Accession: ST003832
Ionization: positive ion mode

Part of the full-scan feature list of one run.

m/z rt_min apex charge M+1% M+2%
176.176 4.58 9.7e4 - - -
400.065 4.58 8.6e4 - - -
467.118 4.58 6.6e4 - - -
411.113 4.61 3.8e5 - - -
445.039 4.63 1.0e5 - - -
221.170 4.63 8.0e4 - - -
460.087 4.63 7.7e4 - - -
176.053 4.63 7.5e4 - - -
214.071 4.63 6.9e4 - - -
81.394 4.63 6.1e4 - - -
197.092 4.66 1.0e5 - - -
193.143 4.66 5.5e4 - - -
436.108 4.68 1.9e5 - - -
408.113 4.68 9.5e4 - - -
477.066 4.68 9.3e4 - - -
227.103 4.68 5.7e4 - - -
88.076 4.71 3.1e5 - - -
503.161 4.71 2.7e5 - - -
353.116 4.71 2.4e5 - - -
231.097 4.71 9.8e4 - - -
451.124 4.71 8.2e4 - - -
491.060 4.71 7.4e4 - - -
271.064 4.71 7.1e4 - - -
178.072 4.71 6.2e4 - - -
208.154 4.71 6.2e4 - - -
454.061 4.71 5.9e4 - - -
232.093 4.71 5.9e4 - - -
527.201 4.73 9.7e4 - - -
380.099 4.73 8.6e4 - - -
164.143 4.73 8.2e4 - - -
581.200 4.73 7.9e4 - - -
213.160 4.73 7.8e4 - - -
428.089 4.73 5.6e4 - - -
415.065 4.76 2.2e5 - - -
267.008 4.76 1.9e5 - - -
512.142 4.76 1.5e5 - - -
443.060 4.76 9.6e4 - - -
215.066 4.76 7.5e4 - - -
332.134 4.76 7.3e4 - - -
445.076 4.76 5.8e4 - - -
392.099 4.76 5.7e4 - - -
256.175 4.76 5.5e4 - - -
240.142 4.76 5.3e4 - - -
139.098 4.78 3.4e5 - - -
540.137 4.78 2.4e5 - - -
206.102 4.78 2.4e5 - - -
348.092 4.78 1.3e5 - - -
84.508 4.78 1.2e5 - - -
536.165 4.78 1.1e5 - - -
220.082 4.78 1.1e5 - - -
600.241 4.78 1.0e5 - - -
393.083 4.78 9.7e4 - - -
112.051 4.78 9.6e4 - - -
85.028 4.78 8.3e4 - - -
568.131 4.78 7.7e4 - - -
218.066 4.78 7.2e4 - - -
376.087 4.78 7.0e4 - - -
227.183 4.78 6.5e4 - - -
523.205 4.78 6.4e4 - - -
150.076 4.78 6.4e4 - - -
557.168 4.78 6.1e4 - - -
187.041 4.78 5.7e4 - - -
432.079 4.81 4.7e5 - - -
558.145 4.81 4.0e5 1 23 -
200.176 4.81 3.7e5 - - -
449.049 4.81 2.5e5 - - -
194.085 4.81 1.6e5 - - -
520.188 4.81 1.1e5 - - -
306.099 4.81 8.9e4 - - -
222.061 4.81 7.2e4 - - -
313.175 4.81 6.9e4 - - -
494.100 4.81 6.8e4 - - -
121.069 4.81 6.5e4 - - -
100.039 4.81 4.9e4 - - -
145.030 4.83 1.5e5 - - -
524.140 4.83 9.4e4 - - -
435.080 4.83 7.5e4 - - -
137.046 4.86 2.2e5 - - -
103.039 4.86 1.9e5 - - -
600.157 4.86 1.6e5 - - -
132.066 4.86 1.5e5 - - -
429.081 4.86 9.7e4 - - -
632.183 4.86 9.4e4 - - -
529.095 4.86 8.9e4 - - -
260.076 4.86 7.4e4 - - -
217.118 4.86 5.5e4 - - -
455.057 4.88 2.4e5 - - -
343.063 4.88 1.2e5 - - -
557.148 4.88 1.0e5 - - -
248.076 4.88 8.6e4 - - -
217.071 4.88 7.5e4 - - -
254.087 4.88 5.6e4 - - -
508.116 4.88 5.2e4 - - -
199.071 4.88 4.8e4 - - -
434.079 4.91 3.0e5 - - -
204.050 4.91 7.3e4 - - -
101.060 4.91 6.1e4 - - -
432.238 4.91 5.7e4 - - -
556.168 4.91 5.6e4 - - -
530.152 4.93 1.4e5 - - -
179.068 4.93 8.9e4 - - -
244.081 4.93 8.4e4 - - -
247.042 4.93 6.6e4 - - -
553.121 4.93 5.7e4 - - -
414.068 4.93 5.5e4 - - -
202.071 4.96 4.5e5 1 10 -
321.081 4.96 9.7e4 - - -
448.053 4.96 6.6e4 - - -
132.097 4.98 1.1e5 - - -
97.040 4.98 5.3e4 - - -
247.092 5.01 3.6e5 - - -
252.034 5.01 8.6e4 - - -
538.161 5.01 5.3e4 - - -
540.174 5.01 5.1e4 - - -
466.200 5.03 1.1e5 - - -
561.205 5.03 9.0e4 - - -
582.183 5.03 8.7e4 - - -
443.139 5.03 7.9e4 - - -
142.050 5.03 7.7e4 - - -
685.282 5.03 6.7e4 - - -
548.210 5.06 2.9e5 - - -
554.188 5.06 2.2e5 - - -
111.055 5.06 1.9e5 - - -
129.066 5.06 1.9e5 - - -
447.091 5.06 1.3e5 - - -
545.212 5.06 1.2e5 - - -
147.092 5.06 8.7e4 - - -
537.198 5.06 8.3e4 - - -
551.177 5.06 7.5e4 - - -
600.194 5.06 7.3e4 - - -
523.182 5.08 3.6e5 - - -
538.194 5.08 3.1e5 - - -
583.203 5.08 2.9e5 - - -
563.221 5.08 1.7e5 - - -
209.092 5.08 1.6e5 - - -
155.082 5.08 1.2e5 - - -
139.113 5.08 9.5e4 - - -
178.159 5.08 8.5e4 - - -
114.091 5.08 7.9e4 - - -
619.235 5.08 7.5e4 - - -
137.071 5.08 6.0e4 - - -
564.170 5.08 5.9e4 - - -
254.087 5.08 5.6e4 - - -
610.176 5.08 5.6e4 - - -
156.065 5.08 5.4e4 - - -
680.478 5.08 4.9e4 - - -
556.204 5.11 4.3e5 - - -
673.282 5.11 2.3e5 1 40 -
680.299 5.11 1.8e5 - - -
503.200 5.11 1.3e5 - - -
633.251 5.11 1.2e5 - - -
236.113 5.11 8.8e4 - - -
471.031 5.11 7.6e4 - - -
147.055 5.11 7.6e4 - - -
645.224 5.11 7.0e4 - - -
105.954 5.11 6.9e4 - - -
139.076 5.11 6.2e4 - - -
591.216 5.13 4.2e5 1 19 -
552.173 5.13 3.0e5 - - -
615.228 5.13 1.5e5 - - -
514.157 5.13 1.2e5 - - -
734.307 5.13 1.1e5 - - -
694.314 5.13 6.9e4 - - -
672.286 5.13 6.5e4 - - -
175.072 5.13 5.1e4 - - -
602.210 5.16 4.1e5 - - -
754.336 5.16 2.6e5 1 27 -
309.099 5.16 1.4e5 - - -
530.199 5.16 1.4e5 - - -
559.190 5.16 1.1e5 - - -
746.322 5.16 1.0e5 - - -
532.199 5.16 7.8e4 - - -
159.077 5.16 6.2e4 - - -
761.352 5.16 5.1e4 - - -
747.318 5.18 3.7e5 1 42 -
325.128 5.18 2.1e5 - - -
623.241 5.18 1.9e5 - - -
590.220 5.18 1.3e5 - - -
555.208 5.18 1.0e5 - - -
132.142 5.18 1.0e5 - - -
715.292 5.18 9.8e4 - - -
255.033 5.18 7.6e4 - - -
123.040 5.18 5.8e4 - - -
739.324 5.18 5.7e4 - - -
726.305 5.18 5.7e4 - - -
681.300 5.18 5.0e4 - - -
188.129 5.18 4.9e4 - - -
95.060 5.18 4.4e4 - - -
566.188 5.21 1.1e5 1 43 -
386.128 5.21 8.6e4 - - -
271.064 5.21 6.1e4 - - -
132.097 5.23 2.0e5 - - -
440.193 5.23 1.2e5 - - -
741.324 5.23 6.5e4 - - -
512.178 5.26 1.3e5 - - -
557.207 5.26 1.1e5 - - -
139.114 5.26 1.1e5 - - -
100.039 5.26 5.9e4 - - -
237.911 5.28 7.7e4 - - -
553.176 5.28 7.5e4 - - -
722.310 5.28 7.5e4 - - -
240.142 5.28 6.5e4 - - -
290.087 5.28 6.2e4 - - -
246.170 5.28 5.5e4 - - -
732.307 5.28 5.4e4 - - -
309.227 5.31 7.5e4 - - -
232.154 5.33 4.8e5 1 16 -
127.039 5.33 4.6e5 - - -
354.120 5.33 3.5e5 - - -
250.092 5.33 3.3e5 - - -
221.113 5.33 3.2e5 - - -
496.183 5.33 3.2e5 - - -
128.046 5.33 3.2e5 - - -
511.158 5.33 2.5e5 - - -
587.222 5.33 1.3e5 - - -
170.118 5.33 9.9e4 - - -
202.180 5.33 9.6e4 - - -
311.073 5.33 9.2e4 - - -
495.186 5.33 8.8e4 - - -
340.104 5.33 8.6e4 - - -
569.210 5.33 8.4e4 - - -
541.216 5.33 8.3e4 - - -
496.146 5.33 7.8e4 - - -
350.088 5.33 7.4e4 - - -
753.337 5.33 7.0e4 - - -
347.145 5.33 6.7e4 - - -
127.087 5.33 6.3e4 - - -
180.094 5.33 5.6e4 - - -
270.148 5.33 5.5e4 - - -
290.123 5.33 5.1e4 - - -
491.081 5.33 4.9e4 - - -
88.050 5.36 5.0e5 - - -
144.066 5.36 1.8e5 - - -
638.206 5.36 1.7e5 - - -
624.191 5.36 1.1e5 - - -
248.170 5.36 9.2e4 - - -
152.071 5.36 8.2e4 - - -
164.067 5.36 7.6e4 - - -
468.188 5.36 7.5e4 - - -
473.264 5.36 6.3e4 - - -
171.085 5.36 6.0e4 - - -
229.199 5.36 5.7e4 - - -
146.118 5.36 5.3e4 - - -
112.051 5.38 4.7e5 - - -
227.139 5.38 7.3e4 - - -
414.068 5.38 4.9e4 - - -
284.098 5.41 1.7e5 - - -
75.055 5.41 6.3e4 - - -
433.331 5.43 6.7e4 - - -
101.060 5.43 4.9e4 - - -
631.208 5.43 4.8e4 - - -
186.076 5.46 1.8e5 - - -
116.046 5.46 9.8e4 - - -
147.088 5.46 9.5e4 - - -
143.056 5.46 7.6e4 - - -
128.059 5.48 3.7e5 - - -
162.998 5.48 6.1e4 - - -
234.077 5.53 1.6e5 - - -
127.056 5.53 1.2e5 - - -
454.172 5.53 1.0e5 - - -
127.024 5.53 7.7e4 - - -
515.079 5.53 7.4e4 - - -
350.088 5.53 4.5e4 - - -
139.115 5.56 2.7e5 - - -
313.143 5.56 8.4e4 - - -
720.291 5.56 5.1e4 - - -
245.076 5.56 4.6e4 - - -
733.303 5.58 3.2e5 - - -
166.097 5.58 1.5e5 - - -
687.297 5.58 1.1e5 - - -
115.061 5.58 8.2e4 - - -
188.114 5.58 7.7e4 - - -
347.108 5.58 7.4e4 - - -
189.114 5.58 4.9e4 - - -
157.170 5.58 4.8e4 - - -
130.159 5.61 4.9e5 - - -
208.064 5.61 3.6e5 - - -
268.172 5.61 3.6e5 - - -
304.150 5.61 3.1e5 - - -
740.321 5.61 2.5e5 1 29 -
264.107 5.61 2.5e5 - - -
609.225 5.61 1.7e5 - - -
478.155 5.61 1.0e5 - - -
176.139 5.61 9.6e4 - - -
207.124 5.61 9.2e4 - - -
554.152 5.61 6.9e4 - - -
339.158 5.61 6.4e4 - - -
772.619 5.61 4.8e4 - - -
376.086 5.61 4.6e4 - - -
719.288 5.63 1.4e5 - - -
726.305 5.63 9.2e4 - - -
127.072 5.63 7.9e4 - - -
468.134 5.63 7.2e4 - - -
739.322 5.63 6.2e4 - - -
97.040 5.63 5.6e4 - - -
85.040 5.66 7.7e4 - - -
246.145 5.68 1.3e5 - - -
603.213 5.68 1.1e5 - - -
115.123 5.68 5.7e4 - - -
540.173 5.68 5.1e4 - - -
394.170 5.71 4.7e5 1 19 -
132.096 5.71 3.4e5 - - -
427.166 5.71 3.0e5 - - -
401.187 5.71 2.1e5 - - -
311.167 5.71 1.3e5 - - -
569.186 5.71 9.5e4 - - -
377.250 5.71 7.7e4 - - -
445.039 5.71 5.2e4 - - -
353.155 5.71 5.1e4 - - -
126.101 5.71 5.0e4 - - -
631.208 5.71 4.6e4 - - -
245.065 5.73 4.1e5 1 11 -
570.183 5.73 3.8e5 1 28 -
231.097 5.73 3.4e5 - - -
370.233 5.73 2.1e5 - - -
338.155 5.73 2.0e5 - - -
588.194 5.73 1.9e5 - - -
482.167 5.73 1.8e5 - - -
601.213 5.73 8.9e4 - - -
452.176 5.73 8.6e4 - - -
610.176 5.73 7.6e4 - - -
509.166 5.73 7.4e4 - - -
345.172 5.73 7.2e4 - - -
173.129 5.75 3.0e5 - - -
139.125 5.75 2.0e5 - - -
132.143 5.75 1.6e5 - - -
577.200 5.75 1.5e5 - - -
132.064 5.75 1.3e5 - - -
171.076 5.75 8.1e4 - - -
259.092 5.75 7.7e4 - - -
280.102 5.75 7.3e4 - - -
556.167 5.75 6.3e4 - - -
145.061 5.75 4.9e4 - - -
538.160 5.75 4.9e4 - - -
811.602 5.75 4.8e4 - - -
91.107 5.78 2.1e5 - - -
354.139 5.78 1.3e5 - - -
145.050 5.78 1.1e5 - - -
207.061 5.78 1.1e5 - - -
524.142 5.78 1.1e5 - - -
517.180 5.78 1.0e5 - - -
180.095 5.78 9.3e4 - - -
74.087 5.78 9.1e4 - - -
440.176 5.78 8.0e4 - - -
99.055 5.78 6.8e4 - - -
289.102 5.78 5.7e4 - - -
370.170 5.78 5.5e4 - - -
510.162 5.80 3.4e5 - - -
392.118 5.80 2.8e5 - - -
252.107 5.80 2.7e5 - - -
368.099 5.80 2.1e5 - - -
138.122 5.80 1.9e5 - - -
180.146 5.80 1.7e5 - - -
116.071 5.80 1.5e5 - - -
339.139 5.80 1.1e5 - - -
228.123 5.80 1.0e5 - - -
129.077 5.80 9.8e4 - - -
330.161 5.80 9.7e4 - - -
152.043 5.80 9.2e4 - - -
150.076 5.80 8.1e4 - - -
350.088 5.80 7.7e4 - - -
489.185 5.80 7.2e4 - - -
542.153 5.80 7.1e4 - - -
229.043 5.80 6.9e4 - - -
241.127 5.80 6.2e4 - - -
221.113 5.83 1.3e5 - - -
348.072 5.83 6.8e4 - - -
160.097 5.83 6.8e4 - - -
414.032 5.83 5.6e4 - - -
373.054 5.85 7.8e4 - - -
415.028 5.88 2.3e5 - - -
189.087 5.88 1.3e5 - - -
126.066 5.88 1.2e5 - - -
86.060 5.88 1.0e5 - - -
152.057 5.88 8.4e4 - - -
290.086 5.88 8.1e4 - - -
237.196 5.88 7.5e4 - - -
439.108 5.88 7.2e4 - - -
214.071 5.88 6.5e4 - - -
132.111 5.88 6.1e4 - - -
498.145 5.90 9.2e4 - - -
343.063 5.90 7.7e4 - - -
178.072 5.90 7.5e4 - - -
324.092 5.90 6.0e4 - - -
74.023 5.90 5.5e4 - - -
410.073 5.93 4.0e5 - - -
323.144 5.93 2.1e5 - - -
277.102 5.93 1.7e5 - - -
154.072 5.93 1.6e5 - - -
275.087 5.93 1.4e5 - - -
494.100 5.93 1.2e5 - - -
256.263 5.93 1.2e5 - - -
262.092 5.93 1.1e5 - - -
643.177 5.93 9.8e4 - - -
164.055 5.93 8.9e4 - - -
157.061 5.93 8.1e4 - - -
341.155 5.93 7.2e4 - - -
284.294 5.93 6.8e4 - - -
354.066 5.93 6.7e4 - - -
382.134 5.93 6.6e4 - - -
